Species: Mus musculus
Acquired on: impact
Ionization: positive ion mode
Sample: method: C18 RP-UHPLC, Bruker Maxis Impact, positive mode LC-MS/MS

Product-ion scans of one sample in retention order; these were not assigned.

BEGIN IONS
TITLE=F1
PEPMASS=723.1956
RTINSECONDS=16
381.0800 100
382.0832 17
383.0799 10
END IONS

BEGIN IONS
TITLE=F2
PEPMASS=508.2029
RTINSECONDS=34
120.0811 100
121.0828 6
131.0489 6
149.0592 8
166.0862 96
167.0896 12
END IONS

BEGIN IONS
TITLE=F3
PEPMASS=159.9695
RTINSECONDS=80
90.9494 5
91.0542 6
103.0490 5
115.0539 21
117.0595 14
117.0719 14
118.0646 5
142.0648 5
143.0729 38
144.0798 100
146.0611 9
155.0604 8
END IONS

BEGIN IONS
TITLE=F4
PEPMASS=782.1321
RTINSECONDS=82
144.0807 100
145.0844 12
161.1087 24
162.1083 4
622.0293 24
END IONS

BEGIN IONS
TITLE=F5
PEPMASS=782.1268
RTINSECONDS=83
144.0809 100
145.0833 16
161.1070 27
622.0285 23
623.0371 4
END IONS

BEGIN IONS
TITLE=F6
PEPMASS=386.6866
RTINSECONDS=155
70.0649 5
119.0492 9
123.0428 10
136.0756 77
138.0656 8
147.0452 8
149.0172 5
165.0550 14
182.0813 10
185.0974 9
209.1031 24
227.1138 100
228.1179 8
244.1409 80
245.1455 7
273.1458 8
379.2086 24
380.2180 7
END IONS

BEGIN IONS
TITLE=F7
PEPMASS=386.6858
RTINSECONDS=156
119.0494 12
123.0431 15
136.0759 87
137.0802 8
138.0671 8
147.0434 6
157.0965 11
165.0569 18
182.0812 8
185.0941 22
209.1044 23
227.1141 100
228.1205 9
244.1418 68
245.1426 17
275.1504 7
379.2066 25
380.2162 7
END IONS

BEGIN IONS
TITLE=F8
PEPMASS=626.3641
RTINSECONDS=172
175.1205 5
271.1788 5
339.1658 8
541.0095 10
622.0316 7
623.0347 100
624.0369 27
626.3626 37
END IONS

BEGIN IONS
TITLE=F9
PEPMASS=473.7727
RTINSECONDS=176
86.0979 5
119.0512 7
129.1014 22
136.0757 100
137.0793 10
146.0903 5
147.0453 10
169.1343 11
173.1325 5
181.0962 13
197.1310 12
203.1389 11
239.1501 10
240.1358 12
268.1676 6
275.1046 5
292.1288 10
420.1878 5
END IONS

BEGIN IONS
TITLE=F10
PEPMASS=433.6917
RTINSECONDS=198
119.0492 7
147.0451 100
203.1200 6
204.1037 75
218.1196 5
221.1298 7
274.1934 4
275.1780 21
292.2042 38
END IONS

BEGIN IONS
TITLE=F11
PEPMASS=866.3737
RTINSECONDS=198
136.0769 20
205.0978 9
224.1042 7
242.1167 15
285.1585 10
313.1530 29
314.1591 6
350.1379 8
499.2287 5
517.2442 100
518.2465 33
519.2512 7
591.2475 5
662.2850 20
663.2866 7
680.3104 13
681.3118 4
866.3737 14
END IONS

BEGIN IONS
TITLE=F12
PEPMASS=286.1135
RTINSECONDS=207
107.0855 5
123.0457 15
124.0526 6
135.0818 28
139.0228 7
149.0612 13
151.0593 5
155.0173 10
157.0332 4
163.0768 100
164.0843 92
165.0885 9
169.0700 6
179.0542 7
197.0650 61
198.0680 7
END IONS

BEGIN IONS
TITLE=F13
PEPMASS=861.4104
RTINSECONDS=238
120.0831 8
136.0761 34
157.0975 14
166.0883 6
183.1503 10
185.0936 24
211.1460 6
253.1199 24
268.1643 6
299.1418 48
300.1438 9
327.1358 58
328.1394 16
350.1721 100
351.1761 26
421.2115 7
426.2034 19
497.2740 13
END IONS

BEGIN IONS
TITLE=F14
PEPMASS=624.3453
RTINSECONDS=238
477.9918 4
540.0082 10
622.0313 100
END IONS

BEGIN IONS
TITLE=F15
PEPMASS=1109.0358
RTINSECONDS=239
183.1508 14
204.0880 20
211.1455 29
212.1048 49
274.0945 33
292.1045 14
316.1525 12
415.2359 100
416.2389 27
422.2425 18
527.2510 14
546.2755 12
845.4162 10
950.9660 39
951.4641 37
951.9664 18
952.4675 10
1109.0349 62
END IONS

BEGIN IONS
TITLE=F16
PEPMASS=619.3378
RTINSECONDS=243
120.0815 73
169.0979 14
204.1354 14
217.1348 30
219.1506 100
220.1541 16
227.1040 37
245.1293 21
247.1455 59
248.1484 11
318.1834 10
326.1732 30
351.2043 27
450.2744 12
460.7504 20
461.2518 12
496.2687 13
540.0078 13
END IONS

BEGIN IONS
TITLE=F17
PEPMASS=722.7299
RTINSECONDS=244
120.0814 86
129.1025 12
141.1024 11
169.0960 19
199.1085 17
217.1346 32
219.1507 100
220.1544 12
227.1050 29
234.1473 15
245.1289 18
247.1463 61
248.1480 14
318.1835 19
326.1723 31
640.3572 14
640.6846 13
641.0229 12
END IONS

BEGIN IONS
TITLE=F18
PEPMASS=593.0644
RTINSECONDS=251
84.0807 5
120.0805 9
129.1022 24
131.1187 5
136.0768 8
226.1146 5
256.1532 4
343.1675 100
344.1716 36
345.1807 15
466.2366 6
467.2536 6
468.2553 8
469.2617 6
470.2645 11
471.2722 5
544.2757 5
591.3165 15
END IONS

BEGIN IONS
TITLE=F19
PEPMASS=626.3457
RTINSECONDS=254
219.1509 5
540.0060 5
541.0103 11
559.0190 5
622.0308 4
623.0331 100
624.0350 31
END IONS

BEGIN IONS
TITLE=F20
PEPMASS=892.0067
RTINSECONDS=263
136.0763 58
169.1345 19
181.0983 40
183.1514 12
197.1296 19
211.1450 17
275.1050 20
292.1307 100
293.1335 17
310.2145 16
342.2417 44
404.1477 13
421.1748 66
422.1801 14
681.4176 31
681.9200 21
730.3812 20
892.0056 63
END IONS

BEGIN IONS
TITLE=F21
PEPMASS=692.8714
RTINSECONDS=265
120.0814 90
199.1092 11
217.1350 25
227.1038 32
245.1286 15
247.1461 12
267.1513 100
268.1553 30
295.1458 100
296.1488 23
326.1727 25
351.2053 20
394.2153 35
450.2722 12
461.2495 10
471.2255 10
676.3695 40
677.3696 18
END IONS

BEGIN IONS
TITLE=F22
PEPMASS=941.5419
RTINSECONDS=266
136.0762 44
169.1345 14
181.0981 26
197.1299 13
211.1453 14
231.1715 17
275.1043 13
292.1313 84
421.1743 67
422.1756 14
441.3098 28
617.2975 14
730.3796 22
730.9574 21
731.4575 18
825.9554 19
826.4586 18
941.5412 100
END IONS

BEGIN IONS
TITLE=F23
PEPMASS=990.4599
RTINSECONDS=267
136.0765 47
159.0913 7
183.1500 25
188.0720 25
205.0994 20
211.1452 20
212.1025 7
299.1412 73
300.1431 16
327.1363 100
328.1397 24
369.2164 6
415.2357 30
416.2408 9
426.2052 22
427.2099 8
497.2764 8
970.4343 6
END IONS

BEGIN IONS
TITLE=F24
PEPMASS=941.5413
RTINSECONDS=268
136.0760 56
169.1345 17
181.0983 31
197.1297 18
211.1448 17
231.1716 19
275.1042 16
292.1307 100
421.1739 72
422.1775 18
441.3095 31
617.2958 16
730.3803 22
730.9565 22
731.4576 18
825.9587 19
826.4591 17
941.5413 96
END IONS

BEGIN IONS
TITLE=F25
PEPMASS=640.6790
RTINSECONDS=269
70.0662 7
129.1003 12
136.0758 100
137.0798 16
147.0441 13
169.1325 11
181.0975 32
258.0756 6
258.1095 5
275.1049 12
292.1319 12
421.1706 10
484.9163 5
493.5721 5
525.9327 5
595.3265 6
620.8549 5
635.8414 5
END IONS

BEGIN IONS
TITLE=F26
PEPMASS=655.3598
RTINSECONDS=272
102.0675 9
120.0805 100
129.1027 20
133.0848 11
141.1019 15
169.1002 22
186.1248 12
217.1339 22
219.1501 64
220.1527 14
227.1061 30
245.1309 20
247.1440 41
318.1865 10
326.1726 17
445.2461 8
549.6288 9
549.9724 12
END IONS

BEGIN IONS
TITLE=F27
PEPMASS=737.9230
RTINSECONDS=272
110.0712 18
183.1490 72
189.0876 14
211.1454 59
217.0833 40
245.1880 21
251.1522 15
316.1483 14
342.2427 100
343.2458 26
405.1907 13
461.7381 20
494.2383 12
559.2354 15
615.3336 24
615.8366 16
672.3212 20
706.3856 13
END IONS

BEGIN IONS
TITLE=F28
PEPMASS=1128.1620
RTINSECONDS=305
136.0759 20
211.1449 20
231.1731 19
233.1642 40
258.1086 25
261.1610 100
292.1319 19
324.2294 18
374.2465 92
405.2130 20
421.1725 31
441.3082 62
442.3067 18
537.3087 25
665.3682 30
794.4117 68
795.4117 31
1128.1603 95
END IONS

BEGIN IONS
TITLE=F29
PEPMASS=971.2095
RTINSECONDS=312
86.0978 52
136.0764 58
169.1338 57
183.1503 58
197.1292 55
211.1447 58
219.0818 54
231.1718 100
247.0751 40
258.1129 38
339.2044 94
344.1285 50
410.2440 40
421.1718 39
441.3117 47
656.3088 55
670.3968 39
803.3788 48
END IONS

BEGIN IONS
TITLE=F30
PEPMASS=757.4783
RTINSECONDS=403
337.2068 3
371.1636 3
757.4725 100
END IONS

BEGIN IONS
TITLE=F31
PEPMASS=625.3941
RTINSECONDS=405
477.9897 4
540.0067 12
558.0167 4
622.0306 100
623.0343 26
625.3927 5
END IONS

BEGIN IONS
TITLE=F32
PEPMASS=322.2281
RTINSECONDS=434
99.0211 6
112.0285 14
121.0308 7
131.0024 25
149.0130 34
167.0221 16
223.0512 16
267.1632 13
285.1739 31
286.1761 5
303.1849 100
304.1901 17
END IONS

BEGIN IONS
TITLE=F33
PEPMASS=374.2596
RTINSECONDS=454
81.0710 5
95.0860 10
107.0867 4
109.0998 5
112.0284 12
112.9917 5
123.1180 5
131.0014 33
149.0122 48
167.0231 26
197.1201 8
206.1258 9
223.0504 13
263.2379 12
319.1957 20
337.2064 100
338.2123 21
355.2178 13
END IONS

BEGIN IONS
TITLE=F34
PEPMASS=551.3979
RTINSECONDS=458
131.0018 15
149.0122 23
167.0225 8
197.1202 27
206.1248 29
243.1440 16
263.2383 8
319.1951 15
337.2061 71
337.2751 9
338.2097 15
355.2170 11
374.2595 100
374.7605 53
375.2627 14
393.2333 4
END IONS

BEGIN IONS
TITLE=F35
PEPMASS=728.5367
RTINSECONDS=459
197.1205 7
206.1256 8
243.1441 6
337.2066 9
374.2593 92
374.7610 49
375.2625 15
377.2678 100
378.2710 16
END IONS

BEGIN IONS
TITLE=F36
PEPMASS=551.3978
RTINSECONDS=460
95.0859 6
131.0025 16
137.1340 4
149.0121 25
167.0231 8
197.1203 32
206.1256 27
243.1437 17
263.2383 9
319.1969 16
337.2062 80
337.2739 9
338.2092 17
355.2176 11
374.2584 100
374.7606 58
375.2620 12
393.2335 7
END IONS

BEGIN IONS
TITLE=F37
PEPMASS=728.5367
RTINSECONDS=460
197.1199 6
206.1253 5
243.1441 5
337.2057 7
374.2590 56
374.7607 33
375.2608 10
377.2674 100
378.2710 15
END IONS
